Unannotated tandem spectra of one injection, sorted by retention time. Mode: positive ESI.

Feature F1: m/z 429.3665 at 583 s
165.068	10000
191.085	1666
427.296	1388
205.102	1243
163.085	1177
166.071	1058
149.069	1052
177.070	1011
219.116	917
429.366	855
175.089	789
184.050	723
367.178	601
201.108	570

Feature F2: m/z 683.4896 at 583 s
333.195	10000
301.167	3965
334.198	2218
165.068	2089
163.051	1698
283.155	1506
273.170	1504
177.068	1492
203.086	1492
683.491	952
351.276	878
191.085	862
151.049	809
205.102	768

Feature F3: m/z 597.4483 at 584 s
597.448	10000
595.433	4504
341.198	3252
339.183	872
342.203	843
343.212	436
340.187	222
323.188	214
594.425	176
345.228	93

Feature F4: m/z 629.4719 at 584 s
627.455	10000
629.472	9976
567.436	4507
371.210	2419
373.226	2369
568.439	1791
325.203	1481
626.536	1288
626.450	988
372.214	895
627.532	831
569.453	741
374.229	646
323.186	579

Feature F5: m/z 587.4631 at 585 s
587.463	10000
585.447	2732
331.214	1934
584.434	768
329.196	372
332.215	327
557.451	292
558.455	158
343.217	125
333.216	115
330.202	113
301.203	111
328.187	101
171.094	94

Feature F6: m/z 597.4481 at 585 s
597.448	10000
595.432	6748
341.198	2961
339.183	897
342.201	616
343.212	428
594.414	215
340.185	203

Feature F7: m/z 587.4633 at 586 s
587.463	10000
585.447	4448
331.215	1831
329.197	837
584.436	809
332.215	488
557.455	398
301.201	291
558.457	194
331.178	159
179.082	153
335.245	133
95.054	130
330.199	130

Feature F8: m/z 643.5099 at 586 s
641.475	10000
518.490	5669
500.479	5161
262.237	3235
581.451	2837
385.226	2778
501.484	2374
280.249	1908
356.186	1887
640.464	1838
519.496	1575
582.456	1541
583.464	1390
520.503	1379

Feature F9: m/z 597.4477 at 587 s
597.447	10000
595.432	9224
341.198	3159
339.182	2373
343.214	891
342.202	659
340.184	364
594.421	347

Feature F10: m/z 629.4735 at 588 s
627.451	10000
629.474	9932
373.225	4746
371.210	2517
374.228	1255
626.450	1129
626.533	966
567.439	912
627.538	768
325.205	640
372.215	524
341.196	517
569.446	472
327.217	471

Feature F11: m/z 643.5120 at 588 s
641.476	10000
518.489	5356
500.478	4378
581.452	3458
262.238	3355
385.225	3270
583.466	2743
387.242	2037
519.493	2002
640.468	1594
582.457	1533
502.489	1524
501.483	1466
280.250	1420

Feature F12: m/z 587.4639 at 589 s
587.463	10000
585.447	5220
331.214	1521
329.196	845
584.437	815
332.217	388
330.202	349
557.454	218
328.186	170
237.203	166
331.181	162
558.453	156
181.063	143
301.201	126

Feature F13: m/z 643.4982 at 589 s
643.491	10000
641.476	7524
518.489	2625
262.237	2537
500.478	2443
581.453	2234
640.489	2151
385.227	1592
339.291	1521
583.466	1342
387.242	1292
280.251	1069
501.483	940
520.505	928

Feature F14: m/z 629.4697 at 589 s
627.442	10000
629.464	2407
371.210	1018
373.224	601
626.534	545
567.437	346
626.451	320
325.203	312
323.189	224

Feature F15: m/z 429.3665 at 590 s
165.067	10000
177.068	1908
163.089	1730
191.086	1554
205.102	1333
429.367	1323
167.046	1172
149.071	1145
166.072	1100
219.120	805
175.089	645
151.051	527
187.090	437
177.104	404

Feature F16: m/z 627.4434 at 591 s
627.450	10000
625.445	2141
371.209	1389
373.227	1332
624.032	1186
624.516	909
369.196	630
625.520	624
567.437	604
325.202	501
372.220	315
569.449	287
323.188	284
568.440	230

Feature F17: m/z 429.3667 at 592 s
165.067	10000
163.087	1708
177.068	1705
191.085	1415
166.070	1399
149.071	1221
205.101	1179
429.367	1152
219.119	970
201.108	557
175.088	497
135.053	409
233.137	409
137.069	391

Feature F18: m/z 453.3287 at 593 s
187.016	10000
453.332	2087
184.866	1030
188.017	809
123.011	580
163.052	567
450.293	525
451.150	477
319.136	456
393.182	456

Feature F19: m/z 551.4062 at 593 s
551.404	10000
296.317	2781
323.188	1708
549.385	1381
548.430	1282
159.093	1000
549.444	1000
95.053	985
189.104	906
297.170	837
299.180	802
119.058	762
262.239	728
223.043	663

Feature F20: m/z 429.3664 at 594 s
165.067	10000
177.069	2207
163.087	2098
205.101	1830
191.084	1809
149.070	1481
429.364	1392
166.071	1024
175.089	848
219.120	816
427.297	718
187.091	623
137.069	512
427.201	505

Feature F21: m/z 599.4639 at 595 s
599.463	10000
597.447	3799
343.214	2145
341.198	760
596.436	704
344.217	424
342.201	186
345.227	159
339.180	137
340.183	90

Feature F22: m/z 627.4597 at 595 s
627.459	10000
371.211	1361
625.445	1066
373.227	388
369.194	370
372.217	303
624.033	261
567.435	174
624.521	166
624.441	137
325.203	123
121.036	122
331.174	117
569.452	115

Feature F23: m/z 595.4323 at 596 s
595.433	10000
343.214	5127
341.197	2844
593.419	2311
339.183	2235
337.166	595
344.218	515
592.500	510
342.203	435
340.186	361
121.073	326
365.200	283
107.056	268
592.442	265

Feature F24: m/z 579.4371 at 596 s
579.436	10000
577.422	7168
323.185	1893
327.217	1322
325.202	1310
133.074	1033
179.086	721
147.091	701
121.071	681
95.053	673
355.212	655
149.106	649
243.193	620
175.125	603

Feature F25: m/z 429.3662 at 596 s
165.067	10000
163.087	1902
177.069	1786
429.367	1615
205.103	1602
166.071	1221
191.087	1214
149.069	1082
219.117	939
233.137	930
81.036	833
427.200	762
175.090	739
215.121	678

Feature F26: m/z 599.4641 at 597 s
599.464	10000
597.448	5776
343.214	2405
341.198	577
344.218	482
596.436	388
342.203	117

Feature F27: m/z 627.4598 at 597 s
627.460	10000
371.210	2354
373.226	2167
625.446	2162
624.034	770
369.193	588
372.216	540
624.518	521
374.229	476
325.204	446
624.437	413
569.450	394
624.479	388
567.436	334

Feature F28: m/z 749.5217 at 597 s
749.521	10000
184.052	1692
497.304	1387
493.274	706
498.308	370
494.282	236
746.596	209
313.265	147
185.057	131
361.261	123
747.568	113
475.321	110
581.450	101
239.222	78

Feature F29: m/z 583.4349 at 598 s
583.433	10000
581.450	5649
580.440	4695
355.215	1682
327.218	1293
325.201	900
329.196	520
328.218	469
356.220	361
326.207	296
324.188	228
323.183	212
119.056	201
331.214	168

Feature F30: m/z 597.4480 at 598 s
597.449	10000
595.432	1700
343.213	1270
339.183	758
341.198	602
344.218	235
340.186	155
342.200	137
345.224	101
594.422	91
537.423	73
475.372	54
147.093	52

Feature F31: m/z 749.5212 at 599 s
749.521	10000
184.052	3271
497.304	1835
493.271	712
746.596	478
498.309	453
185.057	370
494.278	285
313.264	259
579.435	238
747.603	215
361.266	183
581.452	151
239.220	144

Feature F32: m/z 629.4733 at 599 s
629.473	10000
627.460	7471
373.224	2086
371.209	1322
626.531	569
567.436	535
626.448	455
372.212	352
374.230	331
569.446	278
568.439	262
325.202	195
327.217	187
357.200	175

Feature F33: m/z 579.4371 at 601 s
579.437	10000
577.421	3386
323.186	1187
325.203	636
327.217	322
324.191	223
121.072	214
133.074	194
175.125	142
109.071	136
576.461	125
159.092	124
123.087	118
179.084	114

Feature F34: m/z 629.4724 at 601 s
627.459	10000
629.469	3872
371.210	1619
373.224	722
567.437	640
626.450	539
372.212	491
626.532	445
325.201	214
374.227	203

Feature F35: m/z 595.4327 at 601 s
595.432	10000
339.181	2289
343.213	1729
593.435	1054
341.196	936
340.185	462
592.436	451
553.461	312
342.198	226
337.202	213
337.133	200
337.164	158
135.090	143
344.215	135

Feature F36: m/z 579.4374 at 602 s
579.437	10000
323.187	1091
577.422	939
325.201	398
324.189	331
327.219	257
576.458	140
321.168	84
133.074	73
121.071	63
123.090	57
119.057	55
109.069	54
145.075	54

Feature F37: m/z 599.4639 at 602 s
599.464	10000
597.448	4937
596.436	2275
343.214	2183
341.198	917
344.218	432
553.459	289
340.189	241
345.227	221
342.202	207
339.181	146

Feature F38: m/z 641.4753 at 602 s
641.475	10000
639.460	7583
579.438	3145
581.450	2700
383.209	1603
387.206	1536
385.226	1404
500.480	1322
638.448	1263
518.490	1211
580.440	1024
323.189	912
582.454	843
583.461	698

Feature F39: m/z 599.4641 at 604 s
599.463	10000
597.447	4065
596.437	3403
343.214	877
341.197	632
344.218	298
340.187	222
345.227	179
342.202	152
339.180	123
355.214	91
595.433	86

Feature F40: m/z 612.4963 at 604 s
612.494	10000
609.448	5200
610.453	3303
355.214	1705
357.228	651
359.211	651
357.193	546
356.223	518
553.425	381
355.182	334
341.199	319
147.093	262
121.075	254
597.448	227

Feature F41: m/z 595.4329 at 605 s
595.433	10000
339.182	668
341.197	452
593.421	272
343.213	246
340.188	132
592.445	115
342.204	75
337.206	68

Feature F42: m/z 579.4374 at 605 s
579.437	10000
577.427	2397
323.187	1445
325.202	806
327.183	669
327.216	402
324.190	289
321.171	258
326.205	188
576.468	177
173.109	176
107.054	138
121.072	98
119.058	93

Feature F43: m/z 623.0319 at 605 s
623.032	10000
540.004	8152
477.985	2604
558.015	2335
475.991	1813
393.963	1385
455.981	1351
413.968	896
415.967	846
541.006	833
621.445	747
371.212	713
331.941	704
351.950	699

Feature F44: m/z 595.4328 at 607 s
595.433	10000
339.182	663
341.199	507
593.453	260
343.215	179
340.187	132
592.443	108
342.202	98
337.203	90
337.169	66
325.206	61

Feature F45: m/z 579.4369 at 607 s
579.438	10000
577.438	8677
323.187	1654
325.202	937
295.174	626
327.180	485
324.190	432
321.171	338
327.218	296
535.395	227
326.205	203
135.090	193

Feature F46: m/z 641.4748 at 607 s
641.474	10000
639.459	4773
385.226	3948
357.230	2566
581.452	1774
383.212	1310
386.229	1206
579.436	958
341.233	743
582.457	540
358.235	504
638.456	458
580.440	428
518.490	397

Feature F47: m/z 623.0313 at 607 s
623.031	10000
540.004	7984
477.985	2876
558.013	2522
475.989	1481
455.981	1355
393.964	1257
413.971	1090
415.965	982
621.441	938
541.006	783
331.942	777
371.211	712
289.931	701

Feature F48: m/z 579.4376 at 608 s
577.441	10000
579.438	8931
295.175	945
325.203	724
323.187	701
327.182	567
535.394	220

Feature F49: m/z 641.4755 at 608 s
641.476	10000
639.461	8696
383.211	2744
385.228	2539
581.451	2334
579.435	1517
582.456	1221
583.467	948
357.230	923
323.186	905
384.214	829
580.439	786
638.456	752
386.230	596

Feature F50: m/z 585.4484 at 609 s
585.448	10000
583.443	3257
582.454	1622
327.181	1351
327.217	593
329.196	409
328.185	303
331.212	276
531.402	215
326.206	198
325.204	145
329.234	119
328.219	104
487.369	102

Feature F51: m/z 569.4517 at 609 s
569.452	10000
313.202	978
567.436	917
311.190	160
315.214	151
315.183	130
314.205	130
566.426	102
323.284	94
313.164	89
286.224	80
145.075	60
284.279	60
147.091	54

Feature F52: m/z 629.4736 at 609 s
627.460	10000
629.474	9556
569.454	2783
373.226	2003
371.209	1871
570.454	1239
372.218	1207
626.535	1135
626.485	919
370.199	839
121.035	811
626.450	678
151.050	504
375.295	498

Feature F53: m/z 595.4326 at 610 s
595.433	10000
339.182	2083
592.440	1132
341.197	1109
593.449	640
343.215	494
340.184	476
342.203	228
537.422	163
355.212	139
281.174	129
337.202	122
473.358	118
337.167	86

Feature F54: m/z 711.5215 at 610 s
333.195	10000
301.167	2505
334.199	2146
165.067	1957
273.170	1164
163.051	1063
203.087	914
283.155	913
151.050	765
177.068	762
302.170	691
576.492	663
205.102	588
379.311	472

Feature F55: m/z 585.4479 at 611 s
583.464	10000
582.456	8032
585.449	7500
327.215	1541
327.182	1365
329.197	996
326.204	760
325.201	652
357.228	518
331.213	464
328.190	302
581.449	294
328.219	242

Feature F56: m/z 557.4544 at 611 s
536.502	10000
518.490	7964
555.433	7744
557.450	7222
554.425	6714
537.504	5552
284.280	4314
519.492	3872
252.215	3169
301.202	2252
266.270	2078
299.185	1780
538.511	1775
285.285	1130

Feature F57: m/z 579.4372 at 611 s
579.437	10000
323.186	1125
325.202	1071
577.429	811
576.495	318
324.190	311
327.180	197
326.208	189
321.171	184
577.496	172
145.075	144
327.219	126
147.090	93
188.095	78

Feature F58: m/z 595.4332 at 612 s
595.434	10000
341.197	3752
339.182	2954
343.213	2244
593.443	1389
592.441	1311
355.216	963
339.216	746
342.202	729
340.184	502
539.435	285
537.429	274
133.075	235
356.218	212

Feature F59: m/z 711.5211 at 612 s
333.195	10000
301.168	2517
334.199	2117
165.067	1753
273.170	1016
163.051	938
203.087	923
177.068	782
283.156	780
302.172	737
151.050	686
191.086	614
379.312	542
709.540	344

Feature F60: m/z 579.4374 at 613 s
579.437	10000
323.187	807
577.424	334
324.189	189
325.201	180
321.172	167

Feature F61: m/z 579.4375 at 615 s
579.437	10000
323.187	1022
324.191	208
325.202	144
577.427	126
133.073	58
321.170	57

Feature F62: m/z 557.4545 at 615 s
557.451	10000
555.434	8789
301.203	8477
161.108	7866
189.106	7583
159.093	7480
133.074	7378
307.192	6821
283.191	6362
145.075	5986
149.071	5532
161.073	5078
147.091	4951
173.109	4944

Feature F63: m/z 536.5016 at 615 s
262.237	10000
263.241	2225
280.249	1980
250.237	725
281.253	424
256.248	420
518.488	220
94.034	208

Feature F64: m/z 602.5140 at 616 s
599.463	10000
600.468	5591
343.215	2864
301.203	629
344.219	619
345.231	422
347.212	397
315.183	386
347.242	338
175.090	316
539.438	284
145.075	272
357.231	259
302.235	258

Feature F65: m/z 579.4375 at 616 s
579.437	10000
323.187	2800
325.201	838
577.422	676
324.189	662
327.217	274
326.207	159
121.073	130
159.092	124
175.091	117
133.072	112
109.071	102
321.170	93
105.040	90

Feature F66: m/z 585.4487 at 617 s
585.448	10000
583.468	8149
582.457	856
327.218	429
329.197	250

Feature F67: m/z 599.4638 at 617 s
599.463	10000
597.448	7354
341.199	4421
343.214	2610
596.464	2228
342.201	925
344.216	563
345.230	538
343.180	508
340.218	437
537.424	426
539.435	380
533.453	333
133.073	314

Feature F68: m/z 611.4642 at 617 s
355.214	10000
611.463	7090
356.218	2327
609.460	1815
357.230	1406
353.198	614
551.438	305
553.456	283

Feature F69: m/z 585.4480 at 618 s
585.448	10000
583.468	1566
582.456	216
327.218	139
329.197	94

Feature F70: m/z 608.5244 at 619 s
355.214	10000
356.218	1461
353.198	1064
551.441	579
605.464	529
161.108	424
147.091	362
606.463	355
357.225	335
133.074	301
215.160	253
354.202	251
552.437	244
349.227	239

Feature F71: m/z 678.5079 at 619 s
422.260	10000
423.263	4067
678.509	2695
675.515	2291
424.274	1868
676.516	1133
374.292	491
426.270	331
425.274	311
341.202	305
195.117	300
611.444	298
612.478	289
147.092	251

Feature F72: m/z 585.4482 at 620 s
585.448	10000
583.468	1613
582.453	638
327.219	219
329.199	151
328.220	70
326.204	60
431.341	52

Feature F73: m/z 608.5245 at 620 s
355.214	10000
353.199	2469
551.442	1868
357.229	1561
356.219	1511
605.462	1506
606.435	1068
351.181	1046
354.200	969
605.505	942
552.442	887
105.039	682
549.421	652
107.054	624

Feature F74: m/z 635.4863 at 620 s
635.486	10000
579.437	1484
353.221	681
633.511	468
580.440	453
632.492	308
593.437	180
577.421	151
354.224	138
295.176	115
381.191	114
581.455	112
321.168	83
383.216	76

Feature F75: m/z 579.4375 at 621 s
579.437	10000
323.187	934
324.190	222
325.201	102
121.072	56

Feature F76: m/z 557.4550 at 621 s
145.076	10000
159.093	8901
283.191	8599
555.435	8193
157.075	7549
173.109	7393
133.073	6670
557.451	6558
187.126	6445
161.108	6421
189.106	6245
107.055	6006
199.129	5635
105.038	5420

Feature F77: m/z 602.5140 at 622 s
599.466	10000
600.469	5273
343.213	2512
301.202	1561
133.074	1312
283.192	1263
157.077	1231
345.232	1184
344.213	1008
159.093	999
121.071	974
95.053	884
107.055	869
189.105	845

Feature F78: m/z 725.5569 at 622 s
725.556	10000
469.309	3711
470.314	1188
685.443	462
579.438	440
723.523	408
722.569	230
593.513	216
337.264	211
471.314	142
419.245	116
608.400	111
686.438	108
121.035	97

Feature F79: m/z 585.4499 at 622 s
585.448	10000
583.467	8960
582.454	3982
327.218	1642
331.210	624
329.231	520
326.206	465
328.222	412
325.199	394
459.373	341
329.200	338
457.356	302
581.447	241

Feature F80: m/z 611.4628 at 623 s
611.463	10000
355.215	2864
609.448	1472
357.231	991
356.219	553
353.199	416
608.434	374
553.454	298
353.236	287
325.203	167
358.231	166
551.438	159
327.217	138
307.194	131

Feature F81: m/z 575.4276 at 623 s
575.427	10000
463.299	2120
323.186	1774
573.449	1676
464.305	559
572.467	443
321.170	417
515.437	405
351.167	403
317.197	284
145.075	153
107.055	143
333.159	136
121.071	133

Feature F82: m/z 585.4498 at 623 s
583.466	10000
585.448	7251
582.457	3132
327.217	1788
331.215	1349
329.198	623
325.201	556
329.233	533
326.204	511
328.222	426
458.363	308
459.376	287
330.198	249
332.214	220

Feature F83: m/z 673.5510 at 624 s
673.550	10000
417.302	4885
671.493	3628
670.503	2947
418.306	1166
558.376	651
611.460	428
559.379	271
137.041	226
415.239	225
355.215	220
446.241	205
414.214	193
419.309	184

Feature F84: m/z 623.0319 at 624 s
621.449	10000
623.031	8252
561.427	7317
540.004	6995
365.200	2549
477.985	2430
562.429	2083
558.015	1931
455.981	1437
393.961	1398
565.458	1396
563.436	1394
475.989	1279
415.964	1048

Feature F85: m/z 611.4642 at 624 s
611.464	10000
355.215	1786
356.218	396
609.444	370
357.228	269
608.432	206
353.199	95
358.231	77
551.442	57

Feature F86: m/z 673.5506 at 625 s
673.550	10000
417.302	5537
671.491	3347
670.502	1862
418.306	1670
611.464	541
558.372	472
415.241	421
374.263	328
419.308	323
414.209	310
355.218	224
310.260	219
179.056	189

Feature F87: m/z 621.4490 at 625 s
621.450	10000
365.199	8340
540.005	7949
561.428	4475
477.987	2878
558.016	2302
366.204	1802
562.429	1588
455.980	1350
475.988	1345
393.965	1302
563.437	1036
415.966	958
619.488	870

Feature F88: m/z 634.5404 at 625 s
631.487	10000
632.491	5205
375.242	3743
121.073	2111
135.090	1965
579.434	1880
133.075	1643
569.452	1547
474.308	1479
377.255	1414
191.120	1267
374.232	1255
571.469	1158
185.112	1085

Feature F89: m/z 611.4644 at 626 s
611.464	10000
355.214	1827
356.218	418
609.445	129
608.427	92
357.225	91

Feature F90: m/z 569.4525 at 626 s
569.453	10000
313.201	1266
567.435	866
314.203	270
311.187	184
315.217	145
566.426	107
315.180	97
241.182	90
119.057	87
185.110	83
105.039	76
133.074	73
199.127	71

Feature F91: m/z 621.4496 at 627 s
621.448	10000
540.004	5415
365.200	4978
565.456	3760
477.986	2410
558.014	1746
561.424	1644
393.963	1459
366.201	1327
563.441	1318
475.991	1285
619.490	1086
415.967	1017
455.983	909

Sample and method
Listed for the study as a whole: Sarcophyton glaucum, Sarcophyton trocheliophorum
Acquired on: maXis
Study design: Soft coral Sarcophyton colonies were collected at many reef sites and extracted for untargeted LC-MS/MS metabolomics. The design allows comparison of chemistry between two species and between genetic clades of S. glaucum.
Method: C18 reverse phase, ESI positive, maXis
Extract: dichloromethane-methanol (1:1)
Project: Sarcophyton coral samples from Palau
MassIVE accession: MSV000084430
